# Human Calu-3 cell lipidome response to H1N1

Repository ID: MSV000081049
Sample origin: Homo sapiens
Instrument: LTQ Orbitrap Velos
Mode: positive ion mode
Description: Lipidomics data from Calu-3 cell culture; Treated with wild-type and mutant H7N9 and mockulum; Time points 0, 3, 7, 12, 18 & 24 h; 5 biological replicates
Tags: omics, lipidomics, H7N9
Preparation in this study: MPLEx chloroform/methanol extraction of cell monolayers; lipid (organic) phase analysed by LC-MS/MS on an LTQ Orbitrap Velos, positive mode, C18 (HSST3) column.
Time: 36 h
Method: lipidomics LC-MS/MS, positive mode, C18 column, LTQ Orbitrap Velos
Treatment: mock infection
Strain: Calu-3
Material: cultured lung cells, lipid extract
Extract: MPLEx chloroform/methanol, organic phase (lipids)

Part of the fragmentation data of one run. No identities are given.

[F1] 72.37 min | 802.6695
++++ (>70%) at m/z 184.0354.
++ (10-30%) at m/z 481.8495	767.0166	774.0654	784.7013	785.3080.
+ (<10%) at m/z 185.0197	380.2641	509.4367	545.6038	586.6157	604.7258	612.5269	661.5708	668.1444	690.7791	719.7397	722.2740	741.6786	742.5563	767.7814	781.7969.

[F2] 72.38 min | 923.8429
++++ (>70%) at m/z 591.5978.
+++ (30-70%) at m/z 641.5657.
++ (10-30%) at m/z 315.2130	613.6238	653.5823	655.6624	667.7011	681.7130	905.9917.
+ (<10%) at m/z 297.2618	313.2485	371.2968	563.5737	565.5726	573.6991	593.7119	611.6439	635.5382	639.6520	655.0103	683.7374	906.9886.

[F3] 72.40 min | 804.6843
++++ (>70%) at m/z 183.9643.
+ (<10%) at m/z 161.1179	185.0218	406.1131	426.4084	482.2761	547.6718	572.6169	615.7024	637.7428	650.5604	659.8351	663.4045	664.7952	680.6077	712.2839	718.8500	744.9330	768.5958	781.9219	786.0975	787.0021.

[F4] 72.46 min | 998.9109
++++ (>70%) at m/z 998.9011.
+++ (30-70%) at m/z 699.6683	981.8680.
++ (10-30%) at m/z 589.7272	601.6000	617.5498	671.7745	685.7373	701.6394	713.6998.
+ (<10%) at m/z 587.5944	603.7085	615.5321	629.5618	631.6621	643.6479	645.7734	657.8518	686.7342	687.7129	727.8868	963.9800.

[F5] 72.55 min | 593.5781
++++ (>70%) at m/z 309.2817	310.2864.
+++ (30-70%) at m/z 155.1845	183.2089	253.2754	292.3360	307.3029	318.3555.
++ (10-30%) at m/z 136.1053	141.1364	169.1498	184.1597	234.9507	263.3013	266.1732	283.2167	290.3308	311.3881	319.1796	324.3159	337.3813	352.4098.

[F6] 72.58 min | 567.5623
++++ (>70%) at m/z 253.2833	309.3363	310.2621	311.3665.
+++ (30-70%) at m/z 170.1919	183.2219	212.0202	258.3264	299.3389.
++ (10-30%) at m/z 123.0965	128.1695	164.1786	196.1519	297.3587	298.3647	300.3195.
+ (<10%) at m/z 157.2052	182.2351	222.9440	236.2468	269.2888	557.1319.

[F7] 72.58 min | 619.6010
++++ (>70%) at m/z 619.6053.
+++ (30-70%) at m/z 309.2770.
++ (10-30%) at m/z 263.2975	281.3441	307.3033	345.3476	363.4289	391.3325.
+ (<10%) at m/z 149.1578	163.1441	165.1647	179.1759	205.1740	223.1908	257.2719	261.2440	293.3097	331.2582	337.3655	338.0966	353.4139	602.6327.

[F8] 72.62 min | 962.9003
++++ (>70%) at m/z 578.5571	662.6729	663.6447	689.7297.
+++ (30-70%) at m/z 577.5934	579.5494	661.6438	688.6617	945.9000.
++ (10-30%) at m/z 606.5841	607.5927	634.7146	635.7087	687.6852.
+ (<10%) at m/z 550.6436	551.5394	605.6373	633.6604	660.6614	691.6970	717.7952	945.0245.

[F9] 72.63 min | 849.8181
++++ (>70%) at m/z 592.5662	593.6085.
+++ (30-70%) at m/z 564.6045.
++ (10-30%) at m/z 538.5714	539.6251	563.7037	565.7034	566.6344	567.6819	580.7012	591.6456	621.7079.
+ (<10%) at m/z 537.6698	578.7087	579.7371	581.9045	594.2618	605.8013	607.7876	620.7203	648.7115	814.3604.

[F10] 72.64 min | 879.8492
++++ (>70%) at m/z 184.0728.
++ (10-30%) at m/z 578.5236	579.5267	580.5354	606.5512.
+ (<10%) at m/z 96.9377	116.8942	125.0182	137.8428	185.0789	241.1091	291.7026	577.5197	591.2244	591.5365	597.0903	605.5570	608.3419	657.5771	831.9504	842.9134	859.9234.

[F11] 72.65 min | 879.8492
++++ (>70%) at m/z 276.2816	540.8248	578.5623	597.6173	749.0685	861.7421.
+++ (30-70%) at m/z 343.9909	589.1252	594.5341	599.6987	605.4323	617.8752	730.3734	768.0682	771.0652	820.5929.
++ (10-30%) at m/z 288.2468	363.3693	586.3276	725.1071	855.2903	870.9926.

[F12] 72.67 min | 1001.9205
++++ (>70%) at m/z 644.8335	962.8632	983.2319.
+++ (30-70%) at m/z 219.2437	324.3220	519.0732	616.5597	618.5977	691.4958	725.5095	811.7485	886.9528	944.9030	955.0247	956.9880.
++ (10-30%) at m/z 426.0350	565.8604	602.1167	650.4821	652.6237	878.1262	959.0964.

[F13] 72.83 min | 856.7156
++++ (>70%) at m/z 183.9994.
+ (<10%) at m/z 370.0640	389.4101	485.7927	516.7452	592.4598	599.5883	743.8608	772.8469	780.0361	818.9849	838.1790	838.9722	839.5743.

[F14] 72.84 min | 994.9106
++++ (>70%) at m/z 977.9368.
+++ (30-70%) at m/z 648.6940.
++ (10-30%) at m/z 645.6066	647.8098	649.6844	977.1196.
+ (<10%) at m/z 625.5428	626.6262	627.6794	671.7738	695.6913	708.7917	709.7477	710.6678	711.7908	712.6550	713.7618	721.7330	736.0688	737.0460	737.7838	978.8738.

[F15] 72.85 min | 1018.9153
++++ (>70%) at m/z 735.6820	736.6913	737.7144.
+++ (30-70%) at m/z 623.6227	651.6410.
++ (10-30%) at m/z 624.5956	627.6930	652.6791	653.6975	673.7484	707.6168	708.6094	709.5657	711.7070	734.8160	738.7698	1002.0939.
+ (<10%) at m/z 625.6189	683.8184	733.7079	959.5544	1000.5314.

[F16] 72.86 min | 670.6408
++++ (>70%) at m/z 320.2673	653.1523	654.0693.
+++ (30-70%) at m/z 205.2286	214.0475	263.2705	321.2471	329.1093	389.4754	404.4759	481.6633	503.6802	567.8608	576.2151	589.0720	611.7013	612.6025	614.5112	628.3057.
++ (10-30%) at m/z 374.4308	490.8984	666.2527.

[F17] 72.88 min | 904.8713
++++ (>70%) at m/z 605.6862.
+++ (30-70%) at m/z 577.5850	603.6011	604.8867	887.8488.
++ (10-30%) at m/z 549.6320	631.6412.
+ (<10%) at m/z 340.2924	441.4883	575.7842	606.6538	607.6787	632.3000	647.5814	737.5867	769.8961	790.9701	844.5095	846.4575	848.6219	854.5363	886.7246.

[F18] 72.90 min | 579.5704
++++ (>70%) at m/z 266.2698	453.2683	561.5759	562.4646.
+++ (30-70%) at m/z 291.2644	295.1663	297.3451	309.3041	535.3774	536.3001	543.4756.
++ (10-30%) at m/z 113.0387	151.1521	197.1880	247.1447	280.2741	323.3743	328.0611	351.3777	363.1358	382.0978	469.7368.

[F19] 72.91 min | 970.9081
++++ (>70%) at m/z 601.5972	688.7211	952.9675	953.9978.
+++ (30-70%) at m/z 602.5840	686.7672	714.7128.
++ (10-30%) at m/z 528.5444	546.4866	604.6671	617.0443	631.4641	659.6498	673.6959	685.8953	687.7385	689.9435	713.8544	913.9720	933.0283	952.0566.
+ (<10%) at m/z 715.6892.

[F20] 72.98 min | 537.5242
++++ (>70%) at m/z 281.2140.
+++ (30-70%) at m/z 263.2709	519.4978.
++ (10-30%) at m/z 97.0790	137.0565	141.1817	151.1123	165.2013	183.2165	211.1732	239.2377	297.3552	341.2053	479.5296	481.3139	505.4871	518.4973	520.2501.
+ (<10%) at m/z 280.2826	367.3809	455.2432	516.9345.

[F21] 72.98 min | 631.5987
++++ (>70%) at m/z 293.2138.
+++ (30-70%) at m/z 265.2459	349.2982.
++ (10-30%) at m/z 149.1207	247.2431	275.2384	321.2484	375.3546	557.6927.
+ (<10%) at m/z 135.0146	179.0945	189.0698	219.1979	233.1171	251.2746	313.3467	331.3139	339.4126	359.2102	469.5703	539.5449	575.4100.

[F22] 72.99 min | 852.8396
++++ (>70%) at m/z 184.0730.
+ (<10%) at m/z 133.9263	200.2045	211.1211	442.3928	585.6454	808.4151.

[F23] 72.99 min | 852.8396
++++ (>70%) at m/z 807.9032	837.0723.
+++ (30-70%) at m/z 571.1870	655.6304	688.7356	721.6954	794.7135	824.9884	826.0532.
++ (10-30%) at m/z 237.2572	257.2120	361.0168	447.6609	501.2805	562.6437	569.2538	572.4245	652.9088	717.1154	779.9701	796.7197	821.7643.

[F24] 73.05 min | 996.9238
++++ (>70%) at m/z 980.0480.
+++ (30-70%) at m/z 979.1814.
++ (10-30%) at m/z 648.8713	649.7691	675.8557	936.7737	953.2407	978.2039.
+ (<10%) at m/z 612.6305	647.7162	673.7745	674.8377	697.6948	713.6958	727.7263	739.7168	884.9965	937.9092	954.2488	961.0865	965.3773	980.6516.

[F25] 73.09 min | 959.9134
++++ (>70%) at m/z 660.7129	942.8083.
+++ (30-70%) at m/z 604.6605	632.7592.
++ (10-30%) at m/z 487.2516	596.5621	603.7428	627.6688	630.5399	631.7617	659.8143	685.7979	735.7983	760.1248	847.6725	871.4829	916.1526	917.1068	921.9166	923.6072	940.3173	941.8322.

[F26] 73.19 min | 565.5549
++++ (>70%) at m/z 309.2691.
+++ (30-70%) at m/z 155.0940	169.1650	253.1767	281.2645	291.2960	297.3400.
++ (10-30%) at m/z 127.1167	141.1195	183.1688	197.1781	211.2212	225.2563	257.2593	263.2358	325.3753	327.3226	547.5459	548.3860.
+ (<10%) at m/z 239.1987	282.2756	507.3820.

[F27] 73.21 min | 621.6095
++++ (>70%) at m/z 392.6809	565.2911	585.5267.
+++ (30-70%) at m/z 141.1724	169.1654	170.1431	197.1918	226.1654	239.0281	241.1094	254.1148	345.3657	347.3619	365.3441	374.0906	393.4800	518.6887.
++ (10-30%) at m/z 156.1050	321.1848	361.4422	366.3505	557.5645.

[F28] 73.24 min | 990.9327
++++ (>70%) at m/z 690.7343	691.7266.
+++ (30-70%) at m/z 578.5970	579.5911	689.7512	716.7626	717.7428	973.9850.
++ (10-30%) at m/z 577.6456	604.6096	605.6229	606.6251	607.6086	662.6669	663.6746	688.7250	972.9443.
+ (<10%) at m/z 603.6291	661.8822	687.7252	715.7822	719.7681.

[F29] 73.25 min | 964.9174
++++ (>70%) at m/z 578.5585	579.5710	690.7551	691.8132.
+++ (30-70%) at m/z 663.7024	664.6881	665.6907.
++ (10-30%) at m/z 552.6231	553.6154	577.5955	580.5618	635.7435	662.7028	689.7831	947.9027.
+ (<10%) at m/z 550.4888	581.6771	606.6505	607.7010	636.7578	924.1174	925.1412.

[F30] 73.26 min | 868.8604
++++ (>70%) at m/z 184.0731.
+ (<10%) at m/z 94.0207	109.9627	280.2546	378.0981	444.0977	530.3808	630.0588.

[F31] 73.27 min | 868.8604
++++ (>70%) at m/z 839.7899.
+++ (30-70%) at m/z 408.9969	591.4362	613.8394	723.8337	811.5541	827.2339	831.0391	837.0739	841.1691	851.5355	852.7936.
++ (10-30%) at m/z 333.3567	424.0838	570.7208	588.0404	601.3502	663.4476	752.8386	785.5811	809.6727	863.7343.

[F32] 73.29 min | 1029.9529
++++ (>70%) at m/z 701.8217	992.2661	1000.0145	1012.0720.
+++ (30-70%) at m/z 418.1815	450.3628	627.6028	791.3516	956.0890	988.8363	994.1101	1006.2526	1011.1848.
++ (10-30%) at m/z 387.3546	543.5295	625.8742	633.7263	635.6272	672.4653	733.1879	895.4515	917.0569.

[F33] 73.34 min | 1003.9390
++++ (>70%) at m/z 675.6758.
+++ (30-70%) at m/z 311.2150.
++ (10-30%) at m/z 367.2976	535.5488	566.0487	626.6109	659.5917	673.9429	676.9819	693.4546	726.0563	764.2435	856.4214	876.7444	932.1348	945.0645	966.0034	976.9880	985.0642	986.0602	987.0559.
+ (<10%) at m/z 909.4031.

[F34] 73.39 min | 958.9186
++++ (>70%) at m/z 603.7677	685.8204	907.4061	923.9521	941.0596.
+++ (30-70%) at m/z 254.2511	392.4205	490.4560	531.5336	577.6073	657.9620	687.7925	797.4219	800.0601	846.9279	896.5591	898.3082	921.2357	940.2810	943.3009.
++ (10-30%) at m/z 522.6923	913.1631.

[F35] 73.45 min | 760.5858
++++ (>70%) at m/z 184.0061.
+ (<10%) at m/z 184.9683	280.9824	282.0502	283.0817	355.1444	431.1951	496.3574	503.2726	504.2227	505.2556	547.4873	619.6953	700.6670	702.7662	728.5842	742.1001	742.8466	743.6888.

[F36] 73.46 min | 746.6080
++++ (>70%) at m/z 183.9993.
++ (10-30%) at m/z 505.4459	727.8767.
+ (<10%) at m/z 236.9350	295.3423	313.3301	490.5464	548.3752	551.4065	565.4974	603.5540	606.6897	675.1113	686.2019	717.7174	719.7101	720.3484	722.8175	723.8361	728.6742	729.4380	732.6860.

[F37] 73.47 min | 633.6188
++++ (>70%) at m/z 359.4226	377.3898.
+++ (30-70%) at m/z 239.2988	293.1938	321.3471	615.6020.
++ (10-30%) at m/z 183.0422	193.2500	219.2014	221.1753	225.2552	247.2817	265.2174	275.2614	303.1947	337.2411	349.3563	387.4377	559.6226	577.5605	597.7455	616.4537.

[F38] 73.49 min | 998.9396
++++ (>70%) at m/z 981.3214	982.0317.
+++ (30-70%) at m/z 966.1757	980.1658.
++ (10-30%) at m/z 601.5629	602.6906	603.4767	630.5779	631.6716	649.8083	671.6942	695.8176	716.8561	741.8270	919.3251	939.0380	952.1884	957.0405	967.0681	968.0952	968.9869	970.2773.

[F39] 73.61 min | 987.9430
++++ (>70%) at m/z 603.7885	688.7090	966.2119	971.1279.
+++ (30-70%) at m/z 424.9812	604.5658	606.5532	621.6592	659.7949	742.9836	825.0208	926.8248	952.8511	958.9811	969.2356.
++ (10-30%) at m/z 575.6409	587.3799	662.6090	714.7870	838.4348	929.9880	969.9066.

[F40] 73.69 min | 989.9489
++++ (>70%) at m/z 689.6920	690.9253	972.5570.
+++ (30-70%) at m/z 574.5981	578.5397	604.3975	605.5221	662.7002.
++ (10-30%) at m/z 493.1180	573.2490	603.6786	606.3912	716.6198	720.2177	733.7898	847.7040	919.5326	927.8947	928.9882	948.9331	953.0369	954.3370.

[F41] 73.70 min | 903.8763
++++ (>70%) at m/z 647.6672.
++ (10-30%) at m/z 603.5526	604.6345.
+ (<10%) at m/z 535.6316	537.7147	548.5493	551.6133	563.6736	565.6545	579.6898	591.5679	619.6343	621.6255	633.6957	635.6654	648.8944	661.6948	675.6754	868.8207	885.9899	886.9874	895.1404.

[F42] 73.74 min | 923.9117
++++ (>70%) at m/z 906.2307	906.9283.
+++ (30-70%) at m/z 649.8376	650.6631	905.3888.
++ (10-30%) at m/z 483.6920	520.4491	524.6093	577.6130	623.8483	636.7661	663.6245	670.7042	678.8613	688.7649	724.5531	736.9882	785.7716	866.8975	868.8933	877.8866	891.3290.

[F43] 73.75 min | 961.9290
++++ (>70%) at m/z 577.6245.
+++ (30-70%) at m/z 646.7571	663.4708	689.6802	924.3639	930.1565.
++ (10-30%) at m/z 371.6656	373.3927	443.3457	583.6099	603.5511	642.5453	650.7154	671.5387	679.7894	822.6478	920.9271	927.9772	936.2249	953.3588.
+ (<10%) at m/z 578.5981	826.4690.

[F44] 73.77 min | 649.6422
++++ (>70%) at m/z 392.3777	393.4652.
+++ (30-70%) at m/z 281.2978	374.3983	375.4375.
++ (10-30%) at m/z 169.1005	183.2059	211.2329	225.2338	267.2152	295.2839	297.3102	366.4007	367.3888	373.3973	391.3700	590.2480	631.5422.
+ (<10%) at m/z 226.2558	237.1440	253.3142	368.1988.

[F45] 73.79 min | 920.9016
++++ (>70%) at m/z 864.9941.
+++ (30-70%) at m/z 321.1537	537.5096	621.7584	647.6844	675.8500	844.7571	903.6792.
++ (10-30%) at m/z 397.3013	411.1614	637.2377	685.4863	902.8101.
+ (<10%) at m/z 286.2546.

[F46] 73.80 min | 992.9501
++++ (>70%) at m/z 692.7367	693.7278	719.7188.
+++ (30-70%) at m/z 577.5833	578.5535	579.5999	606.6482	607.6219	690.7009	691.7238	718.7125	975.8331.
++ (10-30%) at m/z 605.6088	664.7227	665.7833	717.7341.
+ (<10%) at m/z 580.5892	581.6548	662.7192	663.7375	689.8069	694.6282.

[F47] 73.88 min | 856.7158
++++ (>70%) at m/z 184.0265.
+ (<10%) at m/z 184.8438	592.5891	744.8020	822.9877	839.0206.

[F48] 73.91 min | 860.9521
++++ (>70%) at m/z 604.6986	836.5234.
+++ (30-70%) at m/z 300.3593	498.5669	607.1824	609.5932	697.3966	796.7777	801.8162	818.8384	825.9747	827.1278	855.0195	858.7715.
++ (10-30%) at m/z 184.1512	185.0181	316.2179	565.8702	605.4587	752.7095	824.6230	843.0245.

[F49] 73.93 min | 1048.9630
++++ (>70%) at m/z 1031.2572.
+++ (30-70%) at m/z 1008.3850	1032.2231.
++ (10-30%) at m/z 301.1133	516.4392	624.5568	653.6874	654.6757	685.2134	704.6417	725.9263	744.7687	766.7609	868.6969	936.9207	989.1179	991.8624	1003.2289	1009.3385	1010.2617	1024.2446.
+ (<10%) at m/z 961.3772.

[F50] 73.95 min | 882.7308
++++ (>70%) at m/z 183.9742.
+++ (30-70%) at m/z 863.8793	864.8037.
++ (10-30%) at m/z 594.8069	599.6230	600.3523	616.4891	625.7037	626.9072	649.2311	658.8705	697.8739	801.0610	823.8405	824.6830	841.3693	844.4795	846.7881	847.8364	866.3663	876.7396.
+ (<10%) at m/z 752.4198.

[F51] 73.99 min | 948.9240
++++ (>70%) at m/z 930.8015.
++ (10-30%) at m/z 667.5175	775.1860	821.6801	886.1986	888.5009	902.8383	909.0450	911.1866	913.2140	924.0505	925.2526	931.8604	941.2838.
+ (<10%) at m/z 504.2137	523.5293	555.4220	696.3939	890.3497	911.9406	921.1174	938.1682.

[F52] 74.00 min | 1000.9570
++++ (>70%) at m/z 984.0255.
+++ (30-70%) at m/z 701.7161	941.0593	982.2771	983.0487.
++ (10-30%) at m/z 424.1212	430.6522	551.5279	603.5861	661.0299	687.8273	697.6808	715.8959	716.9664	938.6591	942.0295	953.2465	955.9525	963.0784	980.1078	985.1499.
+ (<10%) at m/z 952.3925.

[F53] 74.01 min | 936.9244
++++ (>70%) at m/z 184.0732.
+++ (30-70%) at m/z 663.6283.
++ (10-30%) at m/z 551.5131	918.9675.
+ (<10%) at m/z 95.0846	114.1240	141.0573	188.8448	207.9630	283.2632	309.7231	406.1772	485.3589	642.9358	687.2165.

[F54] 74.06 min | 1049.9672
++++ (>70%) at m/z 1008.1379.
+++ (30-70%) at m/z 1009.2268	1033.1080.
++ (10-30%) at m/z 524.7230	656.9491	905.6516	1010.4198.
+ (<10%) at m/z 309.3352	384.6866	668.5011	712.7871	727.0524	765.7107	965.1967	990.0697	1006.2272	1013.1661	1014.7463	1017.0160	1022.1377	1024.3993	1033.7769.

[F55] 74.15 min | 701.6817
++++ (>70%) at m/z 391.3871	419.4940.
+++ (30-70%) at m/z 307.2303	373.3427	401.4651.
++ (10-30%) at m/z 165.1814	275.2585	289.2203	363.3998	377.4131	435.4936	683.5960.
+ (<10%) at m/z 163.1204	177.1909	193.1366	205.2298	235.2460	247.2197	331.3722	335.3418	433.4164	684.5939.

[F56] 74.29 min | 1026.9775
++++ (>70%) at m/z 1010.1093.
+++ (30-70%) at m/z 1009.4176.
++ (10-30%) at m/z 647.7175	675.8295	701.8031	727.7239	741.7295	769.7520	967.1508.
+ (<10%) at m/z 390.0837	615.6929	671.7810	673.8018	679.7831	740.8016	753.8458	768.7059	968.4320	980.2531	994.1586	997.6252	1008.1721.

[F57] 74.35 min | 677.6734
++++ (>70%) at m/z 659.4238.
+++ (30-70%) at m/z 338.6971	376.4322	407.3592	629.7197	649.7635	660.7337.
++ (10-30%) at m/z 149.1719	250.1102	281.1795	282.3132	307.1908	308.2533	425.4526	436.6857	513.4711	566.0832	611.6367	642.5215	654.7676	658.7523	665.8975.

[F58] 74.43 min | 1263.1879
++++ (>70%) at m/z 1246.4401.
+++ (30-70%) at m/z 1202.4202	1247.3009.
++ (10-30%) at m/z 459.3852	527.6293	624.5325	640.8722	696.7772	724.7759	939.8109	942.1436	946.4656	1017.2267	1114.0651	1132.2504	1215.0900	1218.5455	1220.1562	1227.2391	1229.9917	1233.9084	1245.8215.

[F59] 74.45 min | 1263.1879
++++ (>70%) at m/z 1244.5168	1245.4128.
++ (10-30%) at m/z 669.6203	675.8754	898.5997	1031.0563	1104.0074	1119.3129	1143.2223	1187.1379	1203.1636	1204.4501	1228.7513	1230.7025	1246.4772	1254.3324.
+ (<10%) at m/z 297.9544	377.0967	475.1803	545.6251	702.5620	827.0023.

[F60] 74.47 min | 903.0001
++++ (>70%) at m/z 603.5391.
++ (10-30%) at m/z 885.9756.
+ (<10%) at m/z 563.7346	575.6017	577.5877	601.5753	604.5862	605.7031	629.5955	631.6364	646.6010	842.8545	843.7819	844.8102	867.2484	867.8748	885.0903.

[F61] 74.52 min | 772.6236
++++ (>70%) at m/z 184.0030.
+ (<10%) at m/z 184.8248	504.3670	508.3451	713.5725	729.6672	739.0542	754.7900	755.9779.

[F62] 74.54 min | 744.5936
++++ (>70%) at m/z 377.3892	405.4702.
+++ (30-70%) at m/z 183.9965	293.2792	349.4132	433.4248	461.5280	726.6989.
++ (10-30%) at m/z 261.3220	265.3157	275.2003	301.2986	350.3458	387.3594	403.7200	406.4323	425.4543	434.4526	631.6428	670.7612	720.9707	725.6385.

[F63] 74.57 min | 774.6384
++++ (>70%) at m/z 184.0043.
+ (<10%) at m/z 185.1219	186.0364	591.5814	667.4418	731.7906	738.3396	739.0149	750.8903	756.6168	757.8250	765.7123.
